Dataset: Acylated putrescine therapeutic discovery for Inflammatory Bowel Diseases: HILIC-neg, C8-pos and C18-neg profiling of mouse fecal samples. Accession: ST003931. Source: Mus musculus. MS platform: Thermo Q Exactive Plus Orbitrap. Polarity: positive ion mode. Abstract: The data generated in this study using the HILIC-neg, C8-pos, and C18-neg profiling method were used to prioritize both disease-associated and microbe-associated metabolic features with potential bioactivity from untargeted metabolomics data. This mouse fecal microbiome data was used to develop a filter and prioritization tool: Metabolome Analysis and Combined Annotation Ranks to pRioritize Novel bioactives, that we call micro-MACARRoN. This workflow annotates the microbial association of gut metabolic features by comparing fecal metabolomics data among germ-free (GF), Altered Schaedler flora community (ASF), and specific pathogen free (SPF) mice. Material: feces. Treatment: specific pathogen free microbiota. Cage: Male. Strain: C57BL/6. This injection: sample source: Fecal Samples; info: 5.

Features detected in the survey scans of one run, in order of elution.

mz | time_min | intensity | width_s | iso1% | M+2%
669.440 | 9.99 | 4.8e5 | 3 | 46 | 12
607.565 | 9.99 | 9.3e5 | 5 | 42 | 8
652.660 | 10.00 | 4.9e5 | 3 | 48 | -
674.642 | 10.00 | 2.7e5 | 4 | 42 | -
710.666 | 10.01 | 4.8e5 | 4 | 53 | -
732.647 | 10.01 | 4.4e5 | 4 | 58 | -
585.522 | 10.01 | 2.6e5 | 5 | 42 | -
748.643 | 10.02 | 5.4e5 | 3 | 49 | 15
726.661 | 10.02 | 3.3e5 | 4 | 44 | 13
656.618 | 10.02 | 3.9e5 | 6 | 48 | -
663.532 | 10.02 | 3.6e5 | 6 | - | -
880.721 | 10.02 | 2.8e5 | 4 | 53 | 16
858.739 | 10.03 | 2.1e5 | 4 | 55 | -
541.474 | 10.03 | 3.3e5 | 4 | 37 | -
540.469 | 10.04 | 5.5e5 | 4 | - | -
571.488 | 10.04 | 3.3e5 | 4 | 52 | 15
341.305 | 10.04 | 3.1e5 | 5 | - | -
539.459 | 10.04 | 2.4e5 | 5 | - | -
815.700 | 10.05 | 6.4e5 | 4 | 49 | 14
638.644 | 10.05 | 4.1e5 | 4 | 48 | 12
629.548 | 10.05 | 4.8e5 | 5 | 50 | -
823.642 | 10.06 | 3.7e5 | 3 | 57 | 18
660.626 | 10.06 | 3.5e5 | 4 | 46 | -
609.582 | 10.06 | 3.2e5 | 4 | 43 | 11
624.592 | 10.06 | 2.1e5 | 5 | 49 | -
631.564 | 10.06 | 6.4e5 | 4 | 42 | 11
828.650 | 10.06 | 2.4e5 | 6 | 67 | -
608.634 | 10.06 | 2.1e5 | 3 | 47 | -
861.658 | 10.07 | 4.9e5 | 4 | 60 | -
831.522 | 10.08 | 8.4e5 | 5 | 154 | -
837.532 | 10.08 | 2.2e5 | 5 | 79 | -
690.637 | 10.09 | 3.9e5 | 4 | 43 | 14
668.655 | 10.09 | 4.0e5 | 4 | 47 | 15
744.593 | 10.09 | 3.3e5 | 3 | 42 | 17
749.548 | 10.09 | 2.9e5 | 3 | 62 | 20
575.537 | 10.09 | 2.7e5 | 5 | 47 | -
658.610 | 10.09 | 2.5e5 | 4 | 46 | -
768.665 | 10.09 | 2.4e5 | 3 | 65 | 22
856.702 | 10.09 | 2.3e5 | 4 | 64 | 17
637.632 | 10.09 | 2.9e5 | 3 | - | -
